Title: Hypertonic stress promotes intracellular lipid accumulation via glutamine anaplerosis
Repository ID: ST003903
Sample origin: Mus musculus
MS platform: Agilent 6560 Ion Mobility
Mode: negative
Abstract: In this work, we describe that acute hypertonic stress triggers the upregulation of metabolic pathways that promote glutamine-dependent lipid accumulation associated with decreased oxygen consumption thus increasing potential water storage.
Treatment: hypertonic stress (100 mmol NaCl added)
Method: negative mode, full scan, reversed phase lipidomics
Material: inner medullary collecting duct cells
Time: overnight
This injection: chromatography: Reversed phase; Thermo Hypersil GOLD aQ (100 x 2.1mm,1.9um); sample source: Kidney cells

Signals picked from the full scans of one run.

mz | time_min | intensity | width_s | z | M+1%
834.5275 | 13.25 | 6.3e4 | 7 | 1 | 52
842.5915 | 13.25 | 4.8e4 | 18 | 1 | 51
1480.1261 | 13.25 | 4.6e4 | 13 | 1 | 86
1572.1521 | 13.25 | 3.4e4 | 9 | 1 | 98
826.5935 | 13.25 | 3.4e4 | 12 | - | -
1506.1391 | 13.25 | 2.7e4 | 11 | 1 | 103
766.5391 | 13.26 | 4.4e6 | 7 | 1 | 47
788.5808 | 13.26 | 9.3e5 | 11 | 1 | 48
733.5464 | 13.26 | 1.8e5 | 6 | 1 | 48
1484.1021 | 13.26 | 1.1e5 | 6 | 1 | 92
1534.0903 | 13.26 | 7.2e4 | 5 | 1 | 91
1510.1168 | 13.26 | 5.0e4 | 8 | 1 | 85
800.5771 | 13.26 | 3.7e4 | 8 | - | -
1576.1340 | 13.26 | 3.5e4 | 5 | 1 | 104
640.6241 | 13.26 | 2.5e4 | 8 | 1 | 47
1598.1644 | 13.26 | 2.3e4 | 15 | 1 | 100
759.5618 | 13.28 | 6.6e4 | 10 | - | -
837.5511 | 13.28 | 6.1e4 | 7 | - | -
1526.1144 | 13.30 | 2.4e5 | 7 | 1 | 93
1522.1391 | 13.30 | 1.5e5 | 7 | 1 | 94
1548.1533 | 13.30 | 8.3e4 | 9 | 1 | 91
901.5802 | 13.30 | 5.1e4 | 8 | 1 | 56
1552.1296 | 13.30 | 4.8e4 | 8 | 1 | 89
1614.1645 | 13.30 | 4.5e4 | 6 | 1 | 92
1500.0989 | 13.30 | 3.1e4 | 6 | 1 | 90
886.6065 | 13.30 | 2.8e4 | 7 | - | -
1496.1203 | 13.30 | 2.5e4 | 6 | 1 | 92
778.5603 | 13.31 | 1.1e6 | 8 | 1 | 45
1538.1346 | 13.33 | 1.2e5 | 7 | 1 | 89
872.5624 | 13.33 | 1.0e5 | 13 | 1 | 59
804.5766 | 13.35 | 1.4e7 | 11 | 1 | 49
863.5653 | 13.35 | 1.1e6 | 10 | 1 | 48
1564.1519 | 13.35 | 8.2e5 | 8 | 1 | 95
1623.1395 | 13.35 | 8.0e4 | 9 | 1 | 93
1476.0982 | 13.36 | 2.0e5 | 7 | 1 | 98
716.5235 | 13.38 | 1.9e6 | 8 | 1 | 42
774.5440 | 13.38 | 4.6e5 | 8 | - | -
584.5250 | 13.38 | 5.0e4 | 7 | 1 | 38
1534.1186 | 13.38 | 4.4e4 | 7 | 1 | 110
1590.1666 | 13.40 | 4.7e5 | 9 | 1 | 95
1502.1136 | 13.41 | 1.9e5 | 8 | 1 | 96
686.5123 | 13.41 | 4.5e4 | 7 | 1 | 45
1649.1541 | 13.41 | 4.4e4 | 9 | 1 | 99
830.5915 | 13.43 | 5.8e6 | 10 | 1 | 48
742.5391 | 13.43 | 1.6e6 | 9 | 1 | 44
775.5500 | 13.43 | 4.8e5 | 11 | - | -
775.5914 | 13.43 | 3.1e5 | 9 | - | -
1616.1806 | 13.43 | 1.3e5 | 8 | 1 | 100
1529.1314 | 13.43 | 7.2e4 | 8 | 1 | 52
1561.1520 | 13.43 | 2.4e4 | 9 | - | -
898.5778 | 13.45 | 6.2e4 | 22 | 1 | 59
1536.1374 | 13.45 | 5.8e4 | 10 | 1 | 87
664.5128 | 13.45 | 5.6e4 | 14 | 1 | 43
1327.0760 | 13.46 | 6.1e4 | 8 | - | -
801.6065 | 13.48 | 6.1e4 | 8 | 1 | 50
1326.0694 | 13.48 | 2.4e4 | 9 | - | -
1356.1020 | 13.50 | 4.6e5 | 8 | 1 | 87
1294.0650 | 13.50 | 3.0e5 | 9 | 1 | 87
1318.0658 | 13.50 | 2.7e4 | 9 | 1 | 91
1382.1176 | 13.51 | 5.3e5 | 9 | 1 | 87
1302.0703 | 13.51 | 3.3e5 | 8 | 1 | 87
1268.0492 | 13.51 | 2.0e5 | 8 | 1 | 81
1314.0892 | 13.51 | 2.6e4 | 10 | 1 | 88
596.5309 | 13.53 | 2.5e7 | 15 | - | -
597.5313 | 13.53 | 2.3e7 | 11 | 1 | 26
550.5206 | 13.53 | 3.7e6 | 10 | 1 | 37
248.9724 | 13.53 | 1.8e5 | 7 | 1 | 3
1328.0852 | 13.53 | 1.4e5 | 9 | 1 | 80
1148.0517 | 13.53 | 8.7e4 | 8 | 1 | 77
586.4967 | 13.55 | 1.9e5 | 13 | 1 | 40
613.5157 | 13.55 | 1.8e5 | 14 | 1 | 40
1408.1311 | 13.55 | 3.6e4 | 9 | 1 | 94
1366.1196 | 13.55 | 3.5e4 | 9 | 1 | 82
1276.0546 | 13.56 | 3.1e5 | 7 | 1 | 86
724.5286 | 13.58 | 7.8e5 | 8 | 1 | 45
165.0191 | 13.58 | 6.7e4 | 28 | 1 | 10
801.5754 | 13.60 | 1.5e5 | 9 | 1 | 56
1305.0845 | 13.60 | 7.1e4 | 12 | 1 | 48
1340.0853 | 13.60 | 3.5e4 | 12 | 1 | 88
812.5751 | 13.61 | 1.6e5 | 10 | 1 | 51
864.6101 | 13.61 | 1.5e5 | 16 | 1 | 54
792.5633 | 13.61 | 8.3e4 | 12 | 1 | 49
874.5892 | 13.61 | 2.9e4 | 10 | - | -
889.5808 | 13.63 | 7.9e5 | 10 | 1 | 49
827.5922 | 13.63 | 2.7e4 | 11 | - | -
746.5380 | 13.63 | 2.6e4 | 36 | - | -
880.6055 | 13.65 | 3.7e4 | 9 | 1 | 52
1548.1342 | 13.65 | 2.9e4 | 14 | 1 | 91
1574.1442 | 13.66 | 3.5e4 | 13 | 1 | 90
776.5642 | 13.68 | 5.8e5 | 18 | 1 | 51
803.5872 | 13.68 | 4.3e4 | 25 | - | -
712.5281 | 13.68 | 2.2e4 | 10 | 1 | 51
788.5462 | 13.70 | 1.8e6 | 16 | 1 | 45
747.5583 | 13.70 | 3.5e4 | 9 | - | -
1562.1535 | 13.70 | 2.6e4 | 26 | 1 | 96
750.5444 | 13.71 | 2.5e6 | 7 | 1 | 46
915.5954 | 13.71 | 1.0e5 | 9 | 1 | 60
818.5319 | 13.71 | 5.3e4 | 8 | 1 | 52
1540.0976 | 13.71 | 3.8e4 | 7 | 1 | 98
768.5538 | 13.73 | 4.7e5 | 11 | 1 | 49
810.5265 | 13.73 | 6.0e4 | 22 | 1 | 49
529.4624 | 13.73 | 2.5e4 | 6 | - | -
1546.1474 | 13.73 | 2.3e4 | 10 | 1 | 97
840.6118 | 13.76 | 7.5e5 | 13 | 1 | 53
738.5434 | 13.76 | 1.4e5 | 7 | 1 | 46
856.6068 | 13.78 | 7.3e5 | 16 | 1 | 53
814.5959 | 13.80 | 6.6e5 | 19 | 1 | 50
730.5387 | 13.80 | 2.3e5 | 8 | 1 | 45
779.5755 | 13.80 | 1.3e5 | 18 | - | -
1452.0773 | 13.80 | 2.4e4 | 8 | 1 | 92
707.6548 | 13.81 | 4.0e4 | 19 | 1 | 49
756.5562 | 13.81 | 4.0e4 | 21 | 1 | 50
674.5116 | 13.81 | 2.9e4 | 8 | 1 | 44
1539.1486 | 13.81 | 2.4e4 | 26 | - | -
1252.0538 | 13.83 | 5.7e4 | 7 | 1 | 85
1512.1326 | 13.83 | 5.3e4 | 13 | 1 | 88
1490.0783 | 13.83 | 5.2e4 | 9 | 1 | 106
1496.1295 | 13.83 | 4.9e4 | 11 | 1 | 90
849.5831 | 13.83 | 4.2e4 | 12 | 1 | 50
1460.1034 | 13.83 | 3.1e4 | 9 | 1 | 90
700.5285 | 13.85 | 6.2e6 | 8 | 1 | 41
1402.0615 | 13.85 | 1.6e5 | 6 | 1 | 85
1428.0767 | 13.85 | 8.6e4 | 7 | 1 | 95
1454.0914 | 13.85 | 5.1e4 | 7 | 1 | 88
1486.1183 | 13.85 | 5.0e4 | 10 | 1 | 90
794.5694 | 13.86 | 3.8e5 | 8 | 1 | 50
1475.1225 | 13.86 | 2.3e4 | 8 | 1 | 54
726.5441 | 13.88 | 1.8e6 | 10 | 1 | 45
1522.1410 | 13.88 | 2.4e4 | 24 | 1 | 92
818.5912 | 13.90 | 4.5e5 | 10 | 1 | 52
740.5582 | 13.90 | 5.6e4 | 8 | 1 | 47
1444.1065 | 13.90 | 5.1e4 | 7 | 1 | 89
1470.1173 | 13.90 | 4.7e4 | 12 | 1 | 92
766.5674 | 13.90 | 3.2e4 | 7 | 1 | 45
844.6064 | 13.91 | 1.7e5 | 12 | 1 | 51
1431.0934 | 13.91 | 2.5e4 | 12 | 1 | 85
762.5689 | 13.93 | 7.9e5 | 16 | 1 | 46
676.5281 | 13.93 | 6.6e4 | 8 | 1 | 42
875.5998 | 13.93 | 4.4e4 | 13 | 1 | 50
788.5753 | 13.94 | 2.1e6 | 8 | 1 | 47
768.5547 | 13.94 | 1.0e6 | 8 | 1 | 47
610.5413 | 13.94 | 3.1e5 | 6 | 1 | 44
866.6270 | 13.94 | 2.4e5 | 11 | 1 | 57
882.6212 | 13.94 | 1.7e5 | 11 | 1 | 56
1446.1215 | 13.94 | 4.7e4 | 14 | 1 | 77
1532.1433 | 13.94 | 2.9e4 | 9 | 1 | 99
836.5420 | 13.94 | 2.9e4 | 8 | 1 | 49
702.5434 | 13.96 | 1.4e6 | 9 | 1 | 41
728.5589 | 13.96 | 8.7e5 | 10 | 1 | 43
633.6184 | 13.96 | 1.2e5 | 12 | 1 | 43
703.6587 | 13.96 | 4.7e4 | 11 | 1 | 45
796.5599 | 13.96 | 2.4e4 | 6 | - | -
1464.8920 | 13.98 | 2.3e5 | 8 | 1 | 84
636.5570 | 13.98 | 5.9e4 | 7 | 1 | 51
1438.8765 | 13.99 | 2.6e5 | 7 | 1 | 82
858.6077 | 14.01 | 1.2e5 | 5 | - | -
828.6112 | 14.01 | 8.3e4 | 9 | 1 | 52
862.6076 | 14.01 | 5.0e4 | 7 | 1 | 59
860.5973 | 14.01 | 3.0e4 | 14 | 1 | 48
888.6227 | 14.03 | 9.3e4 | 10 | 1 | 60
1448.1360 | 14.03 | 4.1e4 | 9 | 1 | 80
1560.1785 | 14.03 | 2.8e4 | 25 | 1 | 89
527.4466 | 14.04 | 8.1e4 | 7 | 1 | 40
1535.1657 | 14.04 | 5.7e4 | 10 | - | -
1602.1976 | 14.04 | 2.7e4 | 9 | 1 | 101
1472.1334 | 14.06 | 4.7e4 | 18 | 1 | 90
832.5797 | 14.06 | 4.0e4 | 7 | 1 | 44
731.5755 | 14.06 | 3.2e4 | 13 | 1 | 30
764.5809 | 14.08 | 2.0e6 | 10 | 1 | 43
1510.1753 | 14.08 | 1.5e5 | 9 | 1 | 84
1484.1570 | 14.08 | 2.5e4 | 8 | 1 | 78
790.5967 | 14.09 | 7.6e6 | 12 | 1 | 45
761.5784 | 14.09 | 8.2e5 | 6 | - | -
1536.1910 | 14.09 | 2.6e5 | 8 | 1 | 91
858.5890 | 14.09 | 1.3e5 | 7 | 1 | 48
1507.1706 | 14.09 | 4.9e4 | 6 | 1 | 118
891.5960 | 14.11 | 7.9e4 | 12 | 1 | 51
1562.2047 | 14.11 | 7.6e4 | 11 | 1 | 90
782.5703 | 14.11 | 6.2e4 | 8 | 1 | 52
884.6030 | 14.11 | 2.4e4 | 13 | 1 | 53
816.6121 | 14.13 | 1.1e6 | 18 | 1 | 49
787.5933 | 14.13 | 2.8e5 | 9 | - | -
663.6286 | 14.13 | 8.0e4 | 12 | 1 | 51
752.5597 | 14.14 | 7.8e5 | 9 | 1 | 48
609.5571 | 14.14 | 1.0e5 | 10 | 1 | 42
1498.1455 | 14.14 | 5.7e4 | 11 | 1 | 99
1464.1336 | 14.16 | 6.5e4 | 7 | 1 | 91
1524.1582 | 14.16 | 2.5e4 | 25 | 1 | 97
1490.1412 | 14.18 | 4.1e5 | 6 | 1 | 92
908.6366 | 14.18 | 2.3e4 | 9 | 1 | 62
813.6054 | 14.18 | 2.2e4 | 15 | - | -
744.5549 | 14.19 | 7.9e6 | 7 | 1 | 44
812.5416 | 14.19 | 1.4e5 | 7 | 1 | 47
1516.1632 | 14.19 | 9.4e4 | 8 | 1 | 93
917.6110 | 14.21 | 4.9e4 | 10 | 1 | 56
870.6219 | 14.21 | 2.9e4 | 9 | - | -
714.5436 | 14.23 | 6.9e4 | 9 | 1 | 45
800.6245 | 14.23 | 5.8e4 | 7 | 1 | 54
852.6558 | 14.23 | 3.8e4 | 8 | 1 | 58
778.5749 | 14.24 | 3.0e5 | 15 | 1 | 50
1532.1606 | 14.24 | 1.9e5 | 7 | 1 | 95
826.6401 | 14.24 | 3.8e4 | 9 | 1 | 54
1558.1744 | 14.24 | 3.6e4 | 13 | 1 | 97
1578.2012 | 14.26 | 1.5e5 | 8 | 1 | 98
1604.2166 | 14.26 | 8.2e4 | 10 | 1 | 96
1552.1866 | 14.26 | 3.7e4 | 10 | 1 | 94
754.5731 | 14.28 | 2.6e5 | 17 | 1 | 47
1566.1825 | 14.28 | 2.4e4 | 10 | 1 | 102
1630.2309 | 14.28 | 2.3e4 | 20 | 1 | 83
806.5915 | 14.29 | 2.5e5 | 11 | 1 | 51
772.5817 | 14.29 | 8.4e4 | 17 | 1 | 41
1594.2026 | 14.29 | 2.8e4 | 11 | 1 | 95
1576.1590 | 14.29 | 2.6e4 | 15 | 1 | 97
832.6077 | 14.31 | 1.1e7 | 12 | 1 | 48
1620.2140 | 14.31 | 4.4e5 | 9 | 1 | 100
1646.2279 | 14.31 | 8.3e4 | 12 | 1 | 103
849.5961 | 14.31 | 3.4e4 | 18 | 1 | 55
900.5938 | 14.33 | 1.8e5 | 16 | 1 | 53
740.5592 | 14.33 | 3.6e4 | 17 | 1 | 55
624.5571 | 14.34 | 3.4e5 | 7 | 1 | 42
1540.1666 | 14.34 | 2.7e4 | 14 | 1 | 91
770.5700 | 14.38 | 2.8e5 | 20 | 1 | 47
1591.2324 | 14.38 | 4.5e4 | 9 | 1 | 112
677.6432 | 14.38 | 3.3e4 | 12 | 1 | 53
802.5835 | 14.38 | 3.0e4 | 17 | - | -
716.5581 | 14.38 | 3.0e4 | 10 | 1 | 42
1452.8911 | 14.38 | 2.2e4 | 10 | 1 | 81
780.5891 | 14.39 | 1.6e5 | 16 | 1 | 47
1617.2475 | 14.39 | 3.3e4 | 11 | 1 | 102
761.7016 | 14.39 | 2.8e4 | 39 | 1 | 61
803.6282 | 14.41 | 6.7e5 | 11 | 1 | 55
1643.2634 | 14.41 | 2.7e4 | 11 | 1 | 106
858.6229 | 14.43 | 1.0e6 | 25 | 1 | 52
829.6435 | 14.43 | 4.7e5 | 14 | 1 | 54
855.6592 | 14.43 | 4.5e5 | 13 | 1 | 55
871.6190 | 14.43 | 2.2e4 | 14 | 1 | 60
742.5729 | 14.44 | 3.3e4 | 15 | 1 | 46
796.5855 | 14.49 | 2.3e5 | 8 | 1 | 50
733.7048 | 14.49 | 3.2e4 | 38 | 1 | 52
842.6275 | 14.51 | 3.9e5 | 14 | 1 | 53
884.6374 | 14.51 | 1.3e5 | 27 | 1 | 55
926.6090 | 14.51 | 3.1e4 | 25 | 1 | 55
868.6427 | 14.53 | 1.1e5 | 33 | - | -
1219.8030 | 14.54 | 7.9e4 | 8 | 1 | 71
802.5621 | 14.54 | 2.6e4 | 38 | - | -
1173.7971 | 14.54 | 2.4e4 | 8 | 1 | 77
1193.7872 | 14.56 | 8.9e4 | 7 | 1 | 67
758.5706 | 14.56 | 6.1e4 | 8 | 1 | 51
1147.7819 | 14.56 | 2.9e4 | 7 | 1 | 70
1516.1667 | 14.61 | 2.3e4 | 9 | 1 | 93
728.5602 | 14.62 | 1.7e6 | 9 | 1 | 44
796.5471 | 14.62 | 6.5e4 | 6 | - | -
768.5877 | 14.64 | 2.6e4 | 18 | 1 | 46
890.6386 | 14.67 | 1.1e5 | 7 | 1 | 54
749.7023 | 14.67 | 5.8e4 | 15 | 1 | 54
754.5757 | 14.69 | 8.3e5 | 12 | 1 | 47
822.5679 | 14.69 | 3.4e4 | 4 | 1 | 55
165.0191 | 14.69 | 3.4e4 | 23 | - | -
1466.9089 | 14.71 | 5.6e5 | 9 | 1 | 85
638.5730 | 14.71 | 4.4e5 | 7 | 1 | 41
690.6040 | 14.71 | 3.1e5 | 7 | 1 | 46
869.6475 | 14.71 | 5.7e4 | 37 | - | -
704.5592 | 14.71 | 5.1e4 | 9 | 1 | 47
664.5885 | 14.72 | 3.0e5 | 8 | 1 | 46
798.5647 | 14.74 | 4.3e4 | 9 | 1 | 49
721.6692 | 14.74 | 2.3e4 | 74 | 1 | 46
730.5754 | 14.76 | 9.9e5 | 11 | 1 | 42
745.7069 | 14.76 | 4.4e4 | 10 | 1 | 56
747.7172 | 14.79 | 2.5e4 | 20 | 1 | 53
756.5907 | 14.81 | 6.0e5 | 12 | 1 | 48
789.6074 | 14.81 | 1.5e5 | 6 | - | -
675.6656 | 14.81 | 1.5e5 | 11 | 1 | 49
822.5971 | 14.81 | 3.3e4 | 6 | 1 | 53
824.5793 | 14.81 | 2.7e4 | 10 | - | -
782.6059 | 14.84 | 1.6e5 | 19 | 1 | 48
815.6245 | 14.84 | 1.3e5 | 11 | - | -
780.5910 | 14.86 | 2.4e5 | 19 | 1 | 48
846.6233 | 14.86 | 1.2e5 | 12 | 1 | 52
843.6538 | 14.87 | 2.2e5 | 15 | - | -
872.6385 | 14.87 | 4.3e4 | 18 | 1 | 54
841.6367 | 14.89 | 3.3e4 | 10 | - | -
637.5882 | 14.91 | 4.1e4 | 9 | - | -
677.6712 | 14.91 | 2.8e4 | 18 | - | -
894.6587 | 14.91 | 2.7e4 | 16 | 1 | 56
772.5861 | 14.92 | 3.0e5 | 10 | 1 | 48
840.5784 | 14.92 | 2.7e4 | 13 | 1 | 51
854.6725 | 14.94 | 3.6e5 | 8 | 1 | 58
705.6761 | 14.94 | 1.6e5 | 8 | 1 | 48
824.6156 | 14.94 | 5.4e4 | 10 | 1 | 55
763.7165 | 14.94 | 3.7e4 | 23 | 1 | 58
777.7315 | 14.94 | 3.5e4 | 9 | 1 | 66
828.6570 | 14.96 | 4.6e5 | 6 | 1 | 55
798.6017 | 14.96 | 3.7e5 | 11 | 1 | 52
816.6133 | 14.96 | 3.5e5 | 16 | 1 | 50
710.6303 | 14.99 | 4.0e4 | 7 | 1 | 45
768.5907 | 15.01 | 3.7e4 | 12 | 1 | 54
742.5747 | 15.01 | 3.5e4 | 10 | 1 | 50
689.6796 | 15.01 | 2.5e4 | 12 | 1 | 56
684.6145 | 15.02 | 2.2e4 | 6 | - | -
678.6046 | 15.04 | 6.2e4 | 9 | 1 | 51
645.5616 | 15.04 | 3.0e4 | 6 | 1 | 53
652.5886 | 15.06 | 4.7e4 | 7 | 1 | 47
744.5846 | 15.06 | 2.8e4 | 11 | 1 | 54
803.7483 | 15.12 | 2.9e4 | 28 | 1 | 54
1592.2530 | 15.12 | 2.8e4 | 10 | 1 | 97
818.6283 | 15.14 | 2.1e6 | 13 | 1 | 50
792.6124 | 15.14 | 5.6e5 | 13 | 1 | 49
719.6907 | 15.14 | 3.6e4 | 10 | 1 | 50
844.6441 | 15.16 | 7.5e5 | 14 | 1 | 52
650.6104 | 15.16 | 2.4e4 | 8 | 1 | 50
870.6589 | 15.17 | 1.1e5 | 27 | 1 | 57
1631.3016 | 15.19 | 5.8e4 | 10 | 1 | 108
912.6644 | 15.19 | 4.5e4 | 24 | 1 | 62
857.6756 | 15.21 | 3.4e6 | 14 | 1 | 52
886.6528 | 15.21 | 2.9e5 | 17 | 1 | 54
925.6621 | 15.21 | 1.1e5 | 17 | 1 | 54
860.6408 | 15.22 | 5.7e5 | 14 | 1 | 56
1221.8191 | 15.22 | 9.7e4 | 7 | 1 | 63
1670.3486 | 15.22 | 4.4e4 | 11 | 1 | 117
1605.2852 | 15.22 | 3.4e4 | 11 | 1 | 104
1175.8134 | 15.22 | 2.7e4 | 7 | 1 | 69
797.6527 | 15.22 | 2.6e4 | 14 | 1 | 54
835.6224 | 15.22 | 2.5e4 | 23 | - | -
1673.3212 | 15.22 | 2.5e4 | 11 | 1 | 110
775.7511 | 15.24 | 3.1e4 | 12 | 1 | 53
1644.3327 | 15.26 | 5.8e4 | 11 | 1 | 104
831.6600 | 15.27 | 2.1e6 | 13 | 1 | 50
899.6467 | 15.27 | 7.0e4 | 15 | 1 | 59
842.6699 | 15.27 | 3.7e4 | 7 | - | -
848.6503 | 15.27 | 2.6e4 | 17 | 1 | 50
1569.2644 | 15.31 | 3.5e4 | 7 | 1 | 104
808.6213 | 15.31 | 3.2e4 | 13 | 1 | 59
756.5916 | 15.32 | 9.3e5 | 8 | 1 | 47
782.6068 | 15.32 | 4.0e5 | 10 | 1 | 49
883.6908 | 15.32 | 2.7e4 | 22 | 1 | 61
824.5823 | 15.34 | 3.5e4 | 8 | 1 | 54
1163.7490 | 15.34 | 2.5e4 | 37 | 1 | 72
692.6204 | 15.35 | 1.8e6 | 8 | 1 | 45
646.6142 | 15.35 | 3.7e4 | 8 | 1 | 49
666.6047 | 15.39 | 1.8e6 | 6 | 1 | 44
620.5986 | 15.39 | 4.3e4 | 7 | 1 | 56
165.0191 | 15.39 | 3.3e4 | 14 | - | -
791.7488 | 15.40 | 4.4e4 | 19 | 1 | 58
732.5906 | 15.40 | 4.0e4 | 8 | 1 | 48
1018.7410 | 15.40 | 2.5e4 | 7 | 1 | 65
784.6217 | 15.42 | 2.9e5 | 11 | 1 | 51
817.6387 | 15.42 | 9.1e4 | 7 | - | -
758.6067 | 15.44 | 6.9e5 | 9 | 1 | 49
843.6559 | 15.44 | 1.3e5 | 8 | - | -
826.5945 | 15.44 | 3.3e4 | 5 | - | -
787.7536 | 15.45 | 3.0e4 | 10 | 1 | 63
850.6320 | 15.47 | 4.1e4 | 8 | 1 | 50
717.7124 | 15.52 | 1.1e5 | 10 | 1 | 50
826.6322 | 15.55 | 1.8e5 | 10 | 1 | 53
800.6172 | 15.57 | 3.4e5 | 12 | 1 | 49
856.6885 | 15.59 | 7.4e5 | 6 | - | -
924.6747 | 15.59 | 3.3e4 | 7 | - | -
810.6816 | 15.59 | 3.0e4 | 7 | 1 | 63
819.7757 | 15.59 | 2.2e4 | 16 | 1 | 58
747.7229 | 15.62 | 8.0e4 | 8 | 1 | 54
805.7595 | 15.62 | 2.5e4 | 35 | 1 | 54
860.6865 | 15.65 | 4.6e4 | 15 | - | -
712.6456 | 15.65 | 4.1e4 | 7 | 1 | 50
984.7410 | 15.65 | 2.8e4 | 8 | 1 | 73
680.6197 | 15.69 | 1.6e5 | 7 | 1 | 49
834.6644 | 15.70 | 2.4e4 | 18 | - | -
845.7937 | 15.74 | 2.5e4 | 27 | 1 | 58
871.6843 | 15.75 | 4.7e4 | 22 | - | -
678.6406 | 15.77 | 3.1e4 | 8 | 1 | 49
761.7360 | 15.79 | 2.5e4 | 10 | 1 | 52
1009.7471 | 15.79 | 2.3e4 | 12 | 1 | 66
845.6734 | 15.80 | 2.8e5 | 17 | - | -
986.7567 | 15.89 | 3.7e4 | 11 | 1 | 65
810.6376 | 15.90 | 4.5e4 | 9 | 1 | 56
784.6221 | 15.92 | 2.5e5 | 8 | 1 | 48
960.7417 | 15.92 | 6.0e4 | 7 | 1 | 59
720.6511 | 15.92 | 3.2e4 | 12 | 1 | 55
684.6059 | 15.97 | 4.2e4 | 6 | 1 | 49
694.6358 | 15.99 | 2.6e6 | 6 | 1 | 44
112.9853 | 15.99 | 1.2e5 | 522 | - | -
648.6297 | 15.99 | 4.7e4 | 6 | 1 | 53
762.6220 | 15.99 | 4.6e4 | 7 | 1 | 49
711.6249 | 15.99 | 3.7e4 | 6 | 1 | 55
812.6511 | 15.99 | 2.5e4 | 10 | 1 | 49
194.9894 | 16.00 | 2.3e4 | 428 | - | -
786.6372 | 16.02 | 1.7e5 | 9 | 1 | 50
833.7956 | 16.02 | 3.0e4 | 18 | 1 | 60
898.6894 | 16.04 | 3.1e4 | 17 | 1 | 57
885.7060 | 16.05 | 7.3e4 | 17 | 1 | 54
872.6748 | 16.07 | 2.6e5 | 17 | 1 | 57
914.6831 | 16.07 | 1.4e5 | 15 | 1 | 56
1004.7677 | 16.10 | 4.2e4 | 7 | 1 | 62
859.6911 | 16.12 | 2.6e6 | 18 | 1 | 52
888.6691 | 16.12 | 1.5e5 | 21 | 1 | 55
1674.3786 | 16.12 | 3.4e4 | 13 | 1 | 108
846.6600 | 16.13 | 6.0e5 | 20 | 1 | 54
759.7592 | 16.13 | 7.8e4 | 11 | 1 | 55
927.6777 | 16.15 | 1.2e5 | 20 | 1 | 55
828.6483 | 16.17 | 2.0e5 | 8 | 1 | 54
789.7694 | 16.22 | 5.4e4 | 10 | 1 | 57
